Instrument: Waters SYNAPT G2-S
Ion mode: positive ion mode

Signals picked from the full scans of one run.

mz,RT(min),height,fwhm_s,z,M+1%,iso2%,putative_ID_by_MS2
126.092,1.91,4.8e4,15,-,-,-,
201.124,1.91,3.7e4,12,-,-,-,
129.055,1.91,2.9e4,20,-,-,-,
132.045,1.91,2.6e4,12,-,-,-,
148.112,1.91,1.7e4,20,-,-,-,
209.127,1.91,8.2e3,12,-,-,-,
274.165,1.91,8.1e3,15,-,-,-,
164.107,1.91,8.1e3,20,-,-,-,
164.071,1.91,7.9e3,20,-,-,-,
248.131,1.91,7.7e3,15,-,-,-,
136.062,1.91,7.3e3,17,-,-,-,
229.118,1.91,7.1e3,15,-,-,-,
237.124,1.91,7.0e3,15,-,-,-,
255.134,1.91,6.4e3,29,-,-,-,
369.080,1.91,5.1e3,42,-,-,-,
171.064,1.91,4.7e3,25,-,-,-,
224.128,1.91,4.3e3,15,-,-,-,
381.078,1.91,3.7e3,37,-,-,-,
269.150,1.91,3.5e3,29,-,-,-,
218.081,1.91,3.1e3,29,-,-,-,
122.026,1.91,3.1e3,29,-,-,-,
152.107,1.91,3.0e3,15,-,-,-,
194.118,1.91,2.9e3,29,-,-,-,
240.122,1.91,2.8e3,24,-,-,-,
353.084,1.91,2.7e3,37,-,-,-,
178.050,1.91,2.5e3,17,-,-,-,
206.081,1.91,2.4e3,37,-,-,-,
236.128,1.91,2.3e3,24,-,-,-,
206.117,1.91,2.2e3,20,-,-,-,
292.119,1.91,2.0e3,24,-,-,-,
382.113,1.91,1.9e3,33,-,-,-,
188.071,1.97,6.2e5,20,-,-,-,
146.060,1.97,2.7e5,17,-,-,-,C9H8NO+
181.072,1.97,1.3e5,20,-,-,-,
144.081,1.97,8.0e4,20,-,-,-,
118.065,1.97,7.0e4,17,-,-,-,
205.097,1.97,4.6e4,17,-,-,-,
121.029,1.97,3.2e4,12,-,-,-,
314.159,1.97,2.3e4,17,-,-,-,
143.072,1.97,1.8e4,20,-,-,-,
153.055,1.97,1.7e4,17,-,-,-,
307.125,1.97,1.4e4,25,-,-,-,
197.092,1.97,1.4e4,20,-,-,-,
283.128,1.97,1.3e4,29,-,-,-,
265.118,1.97,1.1e4,17,-,-,-,
277.116,1.97,1.0e4,12,-,-,-,
115.054,1.97,7.2e3,33,-,-,-,
223.058,1.97,7.2e3,20,-,-,-,
213.123,1.97,7.1e3,17,-,-,-,
160.076,1.97,5.8e3,33,-,-,-,
125.060,1.97,5.7e3,20,-,-,-,
211.108,1.97,5.5e3,49,-,-,-,
151.087,1.97,5.3e3,17,-,-,-,
130.065,1.97,4.9e3,20,-,-,-,
238.107,1.97,4.9e3,29,-,-,-,
195.113,1.97,4.5e3,29,-,-,-,
399.126,1.97,4.1e3,34,-,-,-,
255.084,1.97,4.1e3,20,-,-,-,
198.112,1.97,4.1e3,34,-,-,-,
229.069,1.97,4.0e3,29,-,-,-,
141.055,1.97,3.8e3,33,-,-,-,
241.105,1.97,3.4e3,34,-,-,-,
111.044,1.97,3.3e3,24,-,-,-,
176.071,1.97,3.3e3,24,-,-,-,
383.095,1.97,3.2e3,20,-,-,-,
266.102,1.97,3.1e3,25,-,-,-,
183.113,1.97,2.9e3,29,-,-,-,
145.064,1.97,2.8e3,20,-,-,-,
225.074,1.97,2.7e3,33,-,-,-,
139.039,1.97,2.7e3,20,-,-,-,
152.071,1.97,2.6e3,57,-,-,-,
155.070,1.97,2.6e3,29,-,-,-,
250.107,1.97,2.5e3,42,-,-,-,
451.119,1.97,2.5e3,20,-,-,-,
252.123,1.97,2.3e3,37,-,-,-,
234.112,1.97,2.2e3,29,-,-,-,
304.119,1.97,2.1e3,20,-,-,-,
366.116,1.97,2.0e3,41,-,-,-,
234.077,1.97,2.0e3,37,-,-,-,
211.058,2.03,2.0e5,15,-,-,-,
316.175,2.03,5.7e4,15,-,-,-,
162.055,2.03,5.4e4,15,1,9,-,
319.136,2.03,4.7e4,25,-,-,-,
151.039,2.03,4.3e4,25,-,-,-,
258.112,2.03,1.2e4,15,-,-,-,
190.086,2.03,1.1e4,15,-,-,-,
166.086,2.03,9.4e3,32,-,-,-,
261.123,2.03,8.1e3,15,-,-,-,
295.165,2.03,6.8e3,24,-,-,-,
210.112,2.03,6.4e3,24,-,-,-,
253.116,2.03,6.3e3,25,-,-,-,
212.091,2.03,6.2e3,33,-,-,-,
163.039,2.03,5.3e3,25,-,-,-,
123.044,2.03,5.1e3,20,-,-,-,
245.098,2.03,5.1e3,40,-,-,-,
154.086,2.03,4.8e3,25,-,-,-,
136.076,2.03,4.8e3,15,-,-,-,
267.133,2.03,4.7e3,20,-,-,-,
325.126,2.03,4.6e3,29,-,-,-,
262.109,2.03,4.3e3,15,-,-,-,
252.085,2.03,4.1e3,41,-,-,-,
150.055,2.03,3.6e3,32,-,-,-,
181.048,2.03,3.6e3,15,-,-,-,
167.070,2.03,3.4e3,34,-,-,-,
346.221,2.03,3.4e3,24,-,-,-,
258.077,2.03,3.3e3,25,-,-,-,
423.089,2.03,2.9e3,20,-,-,-,
194.081,2.03,2.8e3,45,-,-,-,
236.092,2.03,2.7e3,33,-,-,-,
328.175,2.03,2.5e3,17,-,-,-,
193.086,2.03,2.3e3,29,-,-,-,
246.076,2.03,2.1e3,12,-,-,-,
264.123,2.03,2.0e3,24,-,-,-,
384.129,2.03,2.0e3,15,-,-,-,
288.180,2.11,4.3e4,20,-,-,-,
197.129,2.11,2.6e4,13,-,-,-,
193.049,2.11,8.5e3,17,-,-,-,
239.090,2.11,6.8e3,17,-,-,-,
272.093,2.11,5.4e3,20,-,-,-,
165.054,2.11,5.0e3,25,-,-,-,
409.110,2.11,4.6e3,17,-,-,-,
357.115,2.11,4.2e3,22,-,-,-,
185.080,2.11,3.4e3,25,-,-,-,
327.141,2.11,2.8e3,13,-,-,-,
191.107,2.11,2.7e3,22,-,-,-,
223.143,2.11,2.7e3,32,-,-,-,
232.097,2.11,2.7e3,44,-,-,-,
279.092,2.11,2.6e3,102,-,-,-,
278.102,2.11,2.5e3,17,-,-,-,
425.141,2.11,2.3e3,36,-,-,-,
119.050,2.11,2.2e3,29,-,-,-,
246.113,2.11,2.0e3,29,-,-,-,
306.135,2.11,1.9e3,29,-,-,-,
276.123,2.11,1.9e3,49,-,-,-,
177.055,2.17,7.2e4,22,1,10,-,
192.066,2.17,1.3e4,22,-,-,-,
149.060,2.17,8.2e3,25,-,-,-,
199.022,2.17,7.4e3,22,-,-,-,
195.065,2.17,7.3e3,49,-,-,-,
137.060,2.17,7.2e3,37,-,-,-,
179.070,2.17,6.8e3,17,-,-,-,
254.102,2.17,3.3e3,37,-,-,-,
311.146,2.17,2.6e3,33,-,-,-,
209.044,2.17,2.5e3,45,-,-,-,
379.099,2.17,2.5e3,42,-,-,-,
189.053,2.17,2.4e3,17,-,-,-,
249.112,2.17,2.2e3,29,-,-,-,
407.094,2.17,2.1e3,25,-,-,-,
161.096,2.17,1.9e3,33,-,-,-,
243.134,2.25,1.6e5,22,-,-,-,
330.191,2.25,9.1e4,17,-,-,-,
266.139,2.25,3.9e4,20,-,-,-,
226.108,2.25,2.6e4,22,-,-,-,
263.102,2.25,2.1e4,29,-,-,-,
145.029,2.25,1.9e4,20,-,-,-,
245.092,2.25,1.5e4,20,-,-,-,
395.094,2.25,1.4e4,17,1,21,-,
134.060,2.25,1.3e4,17,-,-,-,
401.141,2.25,9.2e3,17,-,-,-,
220.061,2.25,9.0e3,17,-,-,-,
219.064,2.25,7.3e3,25,-,-,-,
158.060,2.25,5.7e3,25,-,-,-,
207.065,2.25,5.4e3,36,-,-,-,
117.034,2.25,4.8e3,24,-,-,-,
181.086,2.25,3.7e3,36,-,-,-,
135.081,2.25,2.6e3,25,-,-,-,
174.055,2.25,2.0e3,37,-,-,-,
130.050,2.31,1.1e6,17,-,-,-,
265.117,2.31,7.0e5,12,1,12,1,
248.091,2.31,2.1e5,12,-,-,-,
136.076,2.31,1.6e5,17,-,-,-,
129.066,2.31,1.4e5,20,1,11,-,
247.108,2.31,1.2e5,20,-,-,-,
118.065,2.31,9.3e4,17,-,-,-,
147.077,2.31,7.8e4,17,-,-,-,
219.113,2.31,3.6e4,25,-,-,-,
105.034,2.31,3.3e4,12,-,-,-,
220.097,2.31,2.5e4,17,-,-,-,
300.180,2.31,1.3e4,25,-,-,-,
325.175,2.31,4.8e3,25,-,-,-,
322.131,2.31,3.4e3,32,-,-,-,
180.065,2.31,3.3e3,45,-,-,-,
186.055,2.31,3.0e3,41,-,-,-,
340.175,2.39,3.1e4,20,-,-,-,
391.099,2.39,2.2e4,25,-,-,-,
309.142,2.39,1.6e4,24,-,-,-,
229.105,2.39,1.2e4,15,-,-,-,
147.044,2.39,9.3e3,32,-,-,-,
225.123,2.39,5.5e3,20,-,-,-,
237.074,2.39,4.8e3,45,-,-,-,
199.096,2.39,4.6e3,25,-,-,-,
319.126,2.39,4.1e3,25,-,-,-,
105.070,2.39,2.9e3,42,-,-,-,
385.109,2.39,2.1e3,49,-,-,-,
326.196,2.45,1.1e4,17,-,-,-,
283.115,2.45,9.9e3,17,-,-,-,
204.102,2.45,4.9e3,40,-,-,-,
223.095,2.45,3.3e3,17,-,-,-,
425.176,2.45,3.2e3,37,-,-,-,
350.086,2.45,3.1e3,32,-,-,-,
359.131,2.45,2.5e3,49,-,-,-,
233.080,2.45,2.4e3,37,-,-,-,
121.029,2.51,2.0e4,20,-,-,-,
269.135,2.51,8.1e3,15,-,-,-,
342.190,2.51,2.6e3,25,-,-,-,
297.144,2.51,2.5e3,40,-,-,-,
180.138,2.51,2.0e3,29,-,-,-,
225.110,2.59,1.3e5,17,-,-,-,
302.196,2.59,2.5e4,17,-,-,-,
135.044,2.59,2.3e4,17,-,-,-,
230.079,2.59,1.1e4,28,-,-,-,
381.117,2.59,8.2e3,17,-,-,-,
149.096,2.59,6.5e3,17,-,-,-,
205.086,2.59,5.1e3,17,-,-,-,
107.050,2.59,3.4e3,17,-,-,-,
167.107,2.59,3.2e3,20,-,-,-,
260.092,2.59,2.8e3,17,-,-,-,
397.109,2.59,2.2e3,29,-,-,-,
263.089,2.59,2.1e3,49,-,-,-,
371.131,2.59,2.0e3,20,-,-,-,
211.144,2.65,5.9e4,17,-,-,-,
288.085,2.65,1.1e4,17,-,-,-,
355.099,2.65,2.9e3,17,-,-,-,
377.083,2.65,2.6e3,45,-,-,-,
373.146,2.65,2.6e3,17,-,-,-,
215.104,2.65,2.5e3,13,-,-,-,
346.131,2.65,2.3e3,25,-,-,-,
157.086,2.65,1.9e3,37,-,-,-,
411.127,2.65,1.9e3,57,-,-,-,
374.084,2.73,2.6e4,21,-,-,-,
238.106,2.73,2.6e3,32,-,-,-,
387.126,2.73,2.1e3,12,-,-,-,
199.021,2.78,2.6e4,17,-,-,-,
176.071,2.78,9.8e3,20,-,-,-,
328.211,2.78,8.4e3,25,1,21,-,
148.076,2.78,6.0e3,20,-,-,-,
206.079,2.78,5.4e3,28,-,-,-,
109.065,2.78,3.4e3,15,-,-,-,
249.074,2.78,2.6e3,20,-,-,-,
121.065,2.78,2.3e3,17,-,-,-,
131.069,2.78,1.9e3,40,-,-,-,
191.070,2.86,1.2e4,20,-,-,-,
194.079,2.86,5.4e3,20,-,-,-,
383.130,2.86,5.3e3,20,-,-,-,
265.105,2.86,5.0e3,24,-,-,-,
207.100,2.86,2.8e3,37,-,-,-,
219.101,2.86,2.5e3,20,-,-,-,
309.130,2.86,2.0e3,57,-,-,-,
279.131,2.92,1.0e5,12,1,13,2,
257.149,2.92,1.0e5,12,-,-,-,C12H21N2O4+
344.206,2.92,4.0e4,17,1,16,-,
240.123,2.92,1.3e4,15,-,-,-,
130.050,2.92,1.3e4,17,-,-,-,
137.060,2.92,8.6e3,17,-,-,-,
397.110,2.92,8.2e3,17,-,-,-,
221.079,2.92,6.9e3,17,-,-,-,
213.112,2.92,5.5e3,40,-,-,-,
129.067,2.92,5.0e3,17,-,-,-,
266.102,2.92,3.8e3,28,-,-,-,
163.076,2.92,3.0e3,17,-,-,-,
413.265,2.92,2.0e3,124,-,-,-,
274.105,2.92,2.0e3,20,-,-,-,
399.125,2.98,2.0e4,15,-,-,-,
223.094,2.98,8.2e3,15,-,-,-,
208.095,2.98,6.7e3,24,-,-,-,
407.094,2.98,6.1e3,20,-,-,-,
227.125,2.98,4.7e3,41,-,-,-,
425.140,2.98,2.5e3,20,-,-,-,
343.136,2.98,2.1e3,28,-,-,-,
316.211,3.06,5.8e3,20,-,-,-,
151.076,3.06,5.1e3,16,-,-,-,
120.081,3.06,3.9e3,25,-,-,-,
323.157,3.06,3.5e3,16,-,-,-,
209.079,3.06,3.5e3,28,-,-,-,
123.081,3.06,2.9e3,16,-,-,-,
463.119,3.06,2.9e3,16,-,-,-,
441.138,3.06,1.9e3,33,-,-,-,
345.151,3.12,5.4e4,12,-,-,-,
291.130,3.12,6.4e3,20,1,15,23,
285.115,3.12,5.0e3,20,-,-,-,
367.135,3.12,4.7e3,20,-,-,-,
269.149,3.12,3.0e3,16,-,-,-,
230.078,3.12,3.0e3,28,-,-,-,
395.131,3.12,2.2e3,16,-,-,-,
235.058,3.20,6.3e3,28,-,-,-,
393.114,3.20,3.9e3,28,-,-,-,
239.089,3.20,2.7e3,33,-,-,-,
107.050,3.20,2.3e3,16,-,-,-,
304.211,3.26,2.3e4,23,-,-,-,
387.161,3.26,6.4e3,15,-,-,-,
206.081,3.26,5.2e3,20,-,-,-,
346.222,3.26,4.2e3,16,-,-,-,
188.071,3.26,3.1e3,28,-,-,-,
260.091,3.26,3.1e3,16,-,-,-,
130.066,3.26,2.8e3,16,-,-,-,
284.185,3.34,2.9e4,12,-,-,-,
272.185,3.34,1.1e4,32,-,-,-,
330.227,3.34,9.5e3,15,-,-,-,
473.198,3.34,6.5e3,28,-,-,-,
427.155,3.34,4.6e3,28,-,-,-,
287.146,3.34,3.6e3,23,-,-,-,
273.167,3.34,3.1e3,15,-,-,-,
148.076,3.34,2.8e3,28,-,-,-,
385.146,3.39,1.6e4,16,1,18,-,
165.091,3.39,1.5e4,12,-,-,-,
477.173,3.39,1.5e4,12,-,-,-,
239.139,3.39,8.7e3,25,-,-,-,
162.091,3.39,3.5e3,28,-,-,-,
209.115,3.39,2.9e3,16,-,-,-,
407.129,3.39,2.7e3,20,-,-,-,
151.039,3.39,2.7e3,28,-,-,-,
137.096,3.39,2.1e3,25,-,-,-,
229.141,3.39,2.0e3,23,-,-,-,
221.078,3.45,1.3e4,20,-,-,-,
181.086,3.45,9.8e3,28,-,-,-,
135.045,3.45,7.4e3,20,1,14,-,
135.081,3.45,5.9e3,15,-,-,-,
429.186,3.45,3.3e3,23,-,-,-,
469.176,3.45,2.4e3,15,-,-,-,
447.197,3.45,2.0e3,25,-,-,-,
205.085,3.45,2.0e3,15,-,-,-,
462.232,3.53,1.1e4,23,1,21,4,
281.147,3.53,7.6e3,20,-,-,-,
415.099,3.53,4.3e3,12,-,-,-,
336.144,3.53,4.3e3,20,-,-,-,
209.080,3.53,2.4e3,20,-,-,-,
171.081,3.53,2.4e3,16,-,-,-,
332.243,3.59,1.6e4,20,-,-,-,
391.098,3.59,5.9e3,21,-,-,-,
115.055,3.59,5.3e3,16,-,-,-,
337.089,3.59,4.5e3,28,-,-,-,
349.089,3.67,2.8e4,25,-,-,-,
151.076,3.67,8.0e3,16,-,-,-,
199.021,3.67,5.3e3,16,-,-,-,
287.130,3.67,2.2e3,36,-,-,-,
344.242,3.72,1.8e4,16,-,-,-,
483.146,3.72,1.4e4,12,-,-,-,
302.196,3.72,1.0e4,12,-,-,-,
267.121,3.72,6.4e3,20,-,-,-,
130.065,3.72,6.3e3,23,-,-,-,
240.121,3.72,5.8e3,40,-,-,-,
328.211,3.72,3.2e3,20,-,-,-,
249.112,3.72,2.6e3,25,-,-,-,
103.055,3.80,3.8e4,12,-,-,-,
481.130,3.80,4.9e3,12,-,-,-,
118.065,3.80,4.7e3,15,-,-,-,
383.130,3.80,3.5e3,20,-,-,-,
113.987,3.80,2.8e3,16,-,-,-,
263.090,3.80,2.3e3,15,-,-,-,
165.054,3.80,2.2e3,15,-,-,-,
223.096,3.80,2.2e3,20,-,-,-,
269.136,3.80,2.1e3,20,-,-,-,
415.099,3.86,1.9e4,20,1,23,-,
449.141,3.86,1.8e4,15,-,-,-,
171.081,3.86,1.1e4,16,-,-,-,
241.068,3.86,6.4e3,15,-,-,-,
233.117,3.86,5.8e3,16,-,-,-,
425.143,3.86,2.7e3,16,-,-,-,
137.060,3.86,2.7e3,23,-,-,-,
251.126,3.86,2.6e3,16,-,-,-,
217.085,3.86,2.0e3,20,-,-,-,
185.115,3.92,8.1e3,12,-,-,-,
265.105,4.05,3.0e3,33,-,-,-,
358.222,4.13,3.1e3,20,-,-,-,
257.135,4.13,1.9e3,16,-,-,-,
239.139,4.19,6.5e3,23,-,-,-,C12H19N2O3+
521.232,4.19,2.1e3,16,-,-,-,
130.065,4.27,6.0e4,15,-,-,-,
176.071,4.27,1.6e4,20,-,-,-,
221.078,4.27,2.9e3,20,-,-,-,
185.117,4.27,2.9e3,20,-,-,-,
409.146,4.27,2.3e3,28,1,22,-,
215.127,4.27,2.0e3,16,-,-,-,
293.147,4.33,2.7e5,12,1,12,2,C13H22N2NaO4+
271.165,4.33,1.6e5,12,-,-,-,C13H23N2O4+
130.050,4.33,3.0e4,12,-,-,-,
254.138,4.33,1.9e4,12,-,-,-,
519.218,4.33,1.7e4,25,-,-,-,
129.066,4.33,1.6e4,12,-,-,-,
147.077,4.33,1.6e4,12,-,-,-,
125.097,4.33,1.2e4,12,-,-,-,
257.189,4.33,1.1e4,25,-,-,-,
303.195,4.33,1.1e4,25,-,-,-,
285.184,4.33,8.7e3,16,-,-,-,
315.129,4.33,8.6e3,12,-,-,-,
253.155,4.33,4.5e3,20,-,-,-,
370.081,4.33,3.9e3,12,-,-,-,
273.170,4.33,2.3e3,12,-,-,-,
267.120,4.33,2.2e3,20,-,-,-,
369.151,4.39,8.5e4,15,1,16,-,
311.148,4.39,9.0e3,25,-,-,-,
328.211,4.39,6.9e3,15,1,17,-,
391.134,4.39,3.4e3,23,-,-,-,
135.117,4.39,2.8e3,15,-,-,-,
107.086,4.39,2.5e3,15,-,-,-,
265.143,4.39,2.3e3,31,-,-,-,
385.145,4.39,2.1e3,28,-,-,-,
193.120,4.39,2.0e3,20,-,-,-,
429.172,4.46,1.2e4,13,1,23,-,C18H30NaO10+
269.136,4.46,5.5e3,20,-,-,-,
